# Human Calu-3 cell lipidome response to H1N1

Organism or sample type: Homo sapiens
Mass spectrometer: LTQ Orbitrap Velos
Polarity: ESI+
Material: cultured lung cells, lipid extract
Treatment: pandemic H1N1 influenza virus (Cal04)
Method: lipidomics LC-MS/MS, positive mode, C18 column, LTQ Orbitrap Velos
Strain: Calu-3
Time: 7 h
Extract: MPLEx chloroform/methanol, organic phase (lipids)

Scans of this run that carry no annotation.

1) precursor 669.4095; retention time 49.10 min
strong (>30%): 499.233
medium (5-30%): 100.111 137.173 311.288 313.047 369.178 373.155 405.183 443.172 515.487 555.297 607.553 615.187

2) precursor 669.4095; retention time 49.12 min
strong (>30%): 613.337
medium (5-30%): 386.275 414.371 441.446 449.153 557.775 570.731 609.452
weak (<5%): 231.134 373.151 447.164 614.339

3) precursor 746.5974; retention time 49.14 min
strong (>30%): 184.062
medium (5-30%): 184.988 729.659 730.662
weak (<5%): 278.173 386.375 408.269 413.352 422.267 453.265 454.817 476.308 478.483 479.366 505.541 506.337 564.503 601.472 623.821 673.305 689.919 691.852

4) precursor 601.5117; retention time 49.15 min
strong (>30%): 95.084 121.100 313.270 601.511
medium (5-30%): 91.053 93.069 97.100 105.069 107.084 109.100 119.084 123.115 131.084 135.115 137.131 149.130 159.115 205.192 239.233 271.238 341.300 367.280

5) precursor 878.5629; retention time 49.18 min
strong (>30%): 184.076 394.208 791.509 818.481 819.718 860.633 861.549
medium (5-30%): 377.105 509.348 573.300 610.651 660.527 679.494 700.534 737.421 743.622 793.469 832.691 836.670 842.722 869.182 876.274

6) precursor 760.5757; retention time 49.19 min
strong (>30%): 183.977 575.492
medium (5-30%): 522.427 619.557 742.518
weak (<5%): 185.002 283.072 413.314 431.100 441.464 482.391 496.319 504.257 505.163 547.463 576.358 699.445 701.588 743.555

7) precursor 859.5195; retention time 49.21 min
strong (>30%): 283.015
medium (5-30%): 95.084 184.071 203.050 265.005 577.511
weak (<5%): 97.100 109.100 120.965 121.100 123.115 135.115 185.074 239.233 265.249 415.216 441.232

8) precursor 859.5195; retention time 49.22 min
strong (>30%): 282.982 577.516 599.523
medium (5-30%): 617.517
weak (<5%): 184.003 203.099 264.927 595.410 603.488 621.287 841.602

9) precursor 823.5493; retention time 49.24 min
strong (>30%): 184.050 459.220 485.417 677.709 759.810 805.664 823.546
medium (5-30%): 185.010 339.232 457.207 502.475 604.423 605.316 634.532 638.716 651.599 700.267 706.637 760.739 763.263 764.801 776.724

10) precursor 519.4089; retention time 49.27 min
strong (>30%): 501.538
medium (5-30%): 281.168 303.343 311.225 323.228 386.112 393.300 395.482 415.291 441.260 457.215 473.353 500.829 502.409 504.244 508.512
weak (<5%): 165.101 229.199 272.214 287.187 300.155 477.691

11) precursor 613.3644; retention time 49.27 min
strong (>30%): 500.236 501.239
medium (5-30%): 444.175 445.178 499.233 557.301
weak (<5%): 443.172 556.299 613.364

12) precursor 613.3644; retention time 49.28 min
strong (>30%): 557.357
medium (5-30%): 500.270 501.376 556.396
weak (<5%): 353.407 555.434

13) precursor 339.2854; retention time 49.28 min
strong (>30%): 339.285
medium (5-30%): 95.084 97.100 109.100 121.100 135.115 149.130 265.249
weak (<5%): 93.069 97.064 107.084 111.079 111.116 123.115 125.095 137.131 139.110 151.146 153.125 163.146 177.161 247.238

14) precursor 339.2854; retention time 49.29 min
strong (>30%): 247.303 265.307
medium (5-30%): 97.127 109.100 111.141 121.130 123.094 135.128 149.135 165.161 191.213 321.330
weak (<5%): 93.114 125.093 137.141 147.194 153.195 181.157 205.202 209.186 263.279 283.264

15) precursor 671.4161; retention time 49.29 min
strong (>30%): 184.071
medium (5-30%): 250.250 453.988 483.861 499.214 500.235 613.566 651.834
weak (<5%): 122.988 126.901 161.861 395.721 457.779 458.874 472.268 528.079 613.495

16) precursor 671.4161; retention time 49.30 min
strong (>30%): 183.980 375.160 654.400
medium (5-30%): 327.347 362.297 367.186 379.090 403.226 429.354 430.142 471.522 485.243 488.263 534.417 545.813 547.733 552.370 609.893 612.525 615.395 636.617 640.706

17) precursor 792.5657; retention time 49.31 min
strong (>30%): 184.127 609.571 733.659 774.618
medium (5-30%): 340.329 408.303 431.451 518.424 530.481 574.368 592.591 620.571 650.516 676.454 694.720 704.495 721.370 728.640 748.440 757.727 775.588 777.133

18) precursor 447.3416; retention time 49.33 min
strong (>30%): 141.124 289.141
medium (5-30%): 149.011 288.237 307.170
weak (<5%): 308.010 385.824 402.368 429.518 430.739

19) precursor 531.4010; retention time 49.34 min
strong (>30%): 273.095 291.170 345.173 513.360
weak (<5%): 106.936 111.130 122.981 305.047 326.279 386.373 511.157 512.702 513.976

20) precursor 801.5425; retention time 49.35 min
strong (>30%): 184.005 219.180 741.842 742.651 783.641 784.550
medium (5-30%): 203.175 341.340 357.882 462.304 489.272 524.491 582.003 618.762 633.606 689.442 698.359 728.222 739.882 757.718 759.733 782.304

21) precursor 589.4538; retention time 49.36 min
strong (>30%): 313.374
medium (5-30%): 251.313 259.281 265.243 327.394 531.596 570.640 571.644
weak (<5%): 157.123 181.219 217.240 235.142 247.211 297.693 321.285 333.312 340.346 341.290 475.098 485.353 515.382 587.510

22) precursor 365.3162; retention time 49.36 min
strong (>30%): 157.099 159.115 365.316
medium (5-30%): 95.084
weak (<5%): 97.100 109.100 111.115 123.115 137.131 151.146 171.115 173.130 183.114 185.130 193.192 197.130 199.145 207.208 211.145 225.161 239.176 253.192

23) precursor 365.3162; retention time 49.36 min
strong (>30%): 157.048 159.043
medium (5-30%): 171.083 185.124 193.134 197.163 199.123 211.105 225.243 239.125 253.268 347.319
weak (<5%): 95.087 97.131 123.148 173.152 183.140 213.099 281.280 291.337 295.224 309.353

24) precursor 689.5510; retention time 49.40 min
strong (>30%): 184.030 671.499
medium (5-30%): 202.912 281.108 419.362 663.097 667.263

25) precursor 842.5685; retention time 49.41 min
strong (>30%): 184.092 659.525 768.402 783.366 824.737
medium (5-30%): 186.023 462.910 501.521 504.425 522.358 590.555 683.579 684.274 706.630 711.568 761.570 774.521 784.728 786.395 806.570 810.680 823.938

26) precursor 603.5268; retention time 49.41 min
strong (>30%): 95.084 97.100 109.100 121.100 135.115 149.130 265.249 603.526
medium (5-30%): 93.069 107.084 111.116 113.095 123.115 137.131 151.146 163.146 165.161 177.161 247.239
weak (<5%): 97.064 111.079 191.177

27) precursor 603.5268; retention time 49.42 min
strong (>30%): 265.223 321.313 603.536
medium (5-30%): 163.105 529.615
weak (<5%): 135.090 149.163 151.155 165.185 177.157 180.996 237.197 303.244 314.321 322.336 339.386 341.368 342.377 511.615 530.586 567.570 585.594

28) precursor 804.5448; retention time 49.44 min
strong (>30%): 184.030
medium (5-30%): 745.593 786.664
weak (<5%): 509.420 518.396 524.506 568.437 619.832 663.478 681.626 703.477 717.545 733.069 742.749 768.599 772.822 776.982 787.669

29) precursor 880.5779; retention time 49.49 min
strong (>30%): 184.071
medium (5-30%): 286.987
weak (<5%): 93.945 124.999 185.075 203.943 261.166 353.164 453.076 499.215 522.863 543.724 593.874 613.995 758.677 805.501

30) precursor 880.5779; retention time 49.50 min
strong (>30%): 287.035 821.660 862.749
medium (5-30%): 184.032 492.437 509.498 514.440 549.525 599.418 607.649 617.578 620.455 625.731 627.120 681.326 735.660 739.546 778.550 793.588 820.749 845.454
weak (<5%): 337.395

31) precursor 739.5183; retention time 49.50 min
strong (>30%): 155.008 211.034 739.518
medium (5-30%): 93.069 95.085 97.100 98.983 107.084 109.100 121.100 123.115 135.115 136.998 149.131 184.071 195.039 247.239 265.249 303.264 401.240
weak (<5%): 163.146 475.276

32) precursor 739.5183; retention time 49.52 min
strong (>30%): 265.201 303.204 401.214 475.282 603.558
medium (5-30%): 154.915 184.006 210.959 247.174 285.229 321.212 323.311 419.216 457.264 529.583 604.617
weak (<5%): 191.191 205.151 266.246 304.243 339.273 598.559

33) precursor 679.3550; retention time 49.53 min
strong (>30%): 623.372
medium (5-30%): 567.391
weak (<5%): 435.728 548.592 551.359 567.995 585.313 607.603 620.634 624.175 625.664 661.303

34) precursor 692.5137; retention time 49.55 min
strong (>30%): 184.133 569.664
medium (5-30%): 185.098 186.104 245.217 438.194 506.251 570.582 571.976 588.639 591.062 636.595 647.755 659.549 675.551 677.592 680.749
weak (<5%): 457.188 483.513 521.477 534.354 632.776

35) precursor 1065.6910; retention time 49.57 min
strong (>30%): 903.485 1047.692
medium (5-30%): 334.286 498.204 502.401 617.606 637.234 643.302 659.580 800.335 801.064 873.709 902.774 905.543 932.207 950.090 1003.477 1005.885 1030.550
weak (<5%): 357.148 470.954 783.367

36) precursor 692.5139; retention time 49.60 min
strong (>30%): 183.989
medium (5-30%): 569.546
weak (<5%): 185.035 437.309 477.359 487.313 495.944 505.615 519.543 558.557 579.307 590.546 634.485 675.426

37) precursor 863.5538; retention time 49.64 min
strong (>30%): 537.492 589.836 803.471 845.609
medium (5-30%): 481.153 536.613 538.780 539.564 581.378 603.778 605.118 621.667 627.798 650.682 699.588 708.599 717.614 804.648 819.796 831.776 846.524 855.276

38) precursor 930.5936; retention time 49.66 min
strong (>30%): 287.020 648.222 873.084 886.190 894.699 911.752 912.658
medium (5-30%): 323.275 484.465 649.227 666.427 691.349 706.400 731.440 739.321 802.732 811.894 871.634 889.572 898.652 901.579 913.614

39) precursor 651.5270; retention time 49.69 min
strong (>30%): 91.053 93.069 95.084 97.100 105.069 109.100 117.068 119.084 131.084 133.099 145.099 159.115 184.071 651.524
medium (5-30%): 107.084 111.115 121.100 123.115 129.068 143.084 157.099 341.300

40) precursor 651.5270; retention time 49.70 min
strong (>30%): 341.385
medium (5-30%): 141.007 142.981 155.119 157.100 171.108 185.045 187.068 211.135 223.133 237.188 239.244 253.234 265.243 267.313 285.236 293.222 311.212 367.322 369.395 395.353 633.633

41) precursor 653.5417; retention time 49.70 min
strong (>30%): 91.053 93.069 95.084 105.069 109.100 119.084 121.100 135.115 653.540
medium (5-30%): 97.100 107.084 111.115 117.068 123.115 131.084 133.099 145.099 147.115 149.130 163.146 203.176 265.249

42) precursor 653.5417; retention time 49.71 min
strong (>30%): 227.198 229.218 259.183 265.295 297.346 321.397 339.329 343.339 371.271
medium (5-30%): 147.130 159.102 171.110 186.992 199.205 215.183 243.215 247.269 253.196 311.273 387.266 561.631 635.564

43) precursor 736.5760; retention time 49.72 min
strong (>30%): 482.317 483.454
medium (5-30%): 184.053 464.409 718.049
weak (<5%): 166.012 185.083 350.268 394.842 465.338 499.436 513.426 521.478 524.009 675.649 677.730 678.635 695.451 707.104 719.022 719.708 720.823

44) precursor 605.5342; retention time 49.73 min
strong (>30%): 95.084 96.088 97.100 109.100 121.100 135.115 605.533
medium (5-30%): 93.069 98.103 107.084 110.103 111.115 122.103 123.115 124.119 136.118 149.130 150.134 247.239 248.241 265.249 266.252

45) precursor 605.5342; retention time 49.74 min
strong (>30%): 265.306 266.222 267.292 322.293 531.638
medium (5-30%): 135.079 152.148 173.130 178.147 246.204 247.193 248.218 249.298 303.352 321.298 323.357 523.533 527.593 529.758 530.704 549.643 587.641

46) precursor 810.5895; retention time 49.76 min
strong (>30%): 183.988 792.634
medium (5-30%): 625.688 627.697 751.721 793.676
weak (<5%): 184.936 186.187 221.970 255.204 482.516 508.476 646.695 651.520 752.607 767.448

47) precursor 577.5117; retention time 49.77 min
strong (>30%): 95.084 109.100 577.511
medium (5-30%): 93.069 97.100 107.084 111.115 121.100 123.115 135.115 137.131 149.130 151.146 237.218 239.234 247.239 265.249
weak (<5%): 125.131 153.125 163.146 165.162 219.208

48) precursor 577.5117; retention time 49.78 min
strong (>30%): 239.170 265.207
medium (5-30%): 123.087 135.113 137.064 151.146 219.172 237.202 247.187 267.320 313.303 321.334 503.552 558.721 559.523
weak (<5%): 121.064 177.217 221.221 266.241 285.303 341.376 517.546

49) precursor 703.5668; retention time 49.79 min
strong (>30%): 184.064
medium (5-30%): 485.315 685.584
weak (<5%): 519.036 524.349 534.496 537.302 551.296 585.473 607.594 643.627 682.179 686.445

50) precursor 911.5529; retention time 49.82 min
strong (>30%): 184.071 283.015 293.222 311.232 341.300 367.258 651.523 749.509 911.555
medium (5-30%): 95.084 131.084 143.084 171.114 183.113 185.129 199.145 213.161 269.223 284.018 285.018 657.336 683.353

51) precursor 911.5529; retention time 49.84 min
strong (>30%): 651.633
medium (5-30%): 283.050 341.290 367.378 650.590 669.657
weak (<5%): 293.240 311.323 349.370 629.610 631.490 645.379 649.632 653.466 657.425 683.469 684.485 695.412 750.734 875.345 893.159 893.832

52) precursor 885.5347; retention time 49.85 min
strong (>30%): 282.952 603.537 625.538
medium (5-30%): 643.588
weak (<5%): 184.152 203.002 265.057 283.779 441.193 621.301 723.578 867.799

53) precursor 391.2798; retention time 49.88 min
strong (>30%): 149.047 167.175 195.237 265.177 279.139 295.206 331.094
medium (5-30%): 119.000 181.100 183.851 231.191 249.114 261.295 384.118

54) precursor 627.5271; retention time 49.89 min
strong (>30%): 93.069 95.084 107.084 109.100 121.100 135.115 339.285 341.301 627.526
medium (5-30%): 91.053 97.100 105.069 111.115 119.084 123.115 131.084 133.099 147.115 149.131 203.177 205.193 265.249

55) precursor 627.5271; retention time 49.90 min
strong (>30%): 339.244 341.235
medium (5-30%): 271.188 345.356
weak (<5%): 161.138 203.158 211.254 223.116 225.161 227.278 261.319 265.190 299.240 321.380 337.245 342.315 393.388 535.574 571.629 586.397

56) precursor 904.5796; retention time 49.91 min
strong (>30%): 627.551 644.698 819.656 845.765 846.651 886.720 887.745 904.579
medium (5-30%): 183.992 301.116 415.124 445.107 522.630 548.313 575.471 635.168 687.786 748.372 753.515 763.794 774.470 844.809

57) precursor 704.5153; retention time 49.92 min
strong (>30%): 184.039
medium (5-30%): 185.164 186.103 343.193 419.288 449.348 478.310 481.295 548.941 688.486 695.909
weak (<5%): 177.031 226.072 331.274 375.344 439.511 517.698 577.517 579.435 630.436 645.641 649.567

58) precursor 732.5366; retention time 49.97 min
strong (>30%): 183.982
medium (5-30%): 185.134 186.021
weak (<5%): 469.413 477.357 482.538 496.382 508.586 609.697 634.825 635.539 647.458 672.687 689.697 696.505 705.605 715.527

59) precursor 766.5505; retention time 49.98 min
strong (>30%): 625.584 749.576
medium (5-30%): 184.010 403.401 577.529 707.696 708.710 748.559
weak (<5%): 267.280 291.364 341.289 364.389 375.432 390.065 463.494 608.428 630.665 636.541 666.660 668.597 706.951 731.739

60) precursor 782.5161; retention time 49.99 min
strong (>30%): 183.945 583.559 681.567 723.643
medium (5-30%): 184.926 186.211 346.343 509.522 564.390 599.646 601.516 641.558 700.146 723.022 764.471
weak (<5%): 425.524 527.451 565.715 575.811 622.444 663.450 751.398
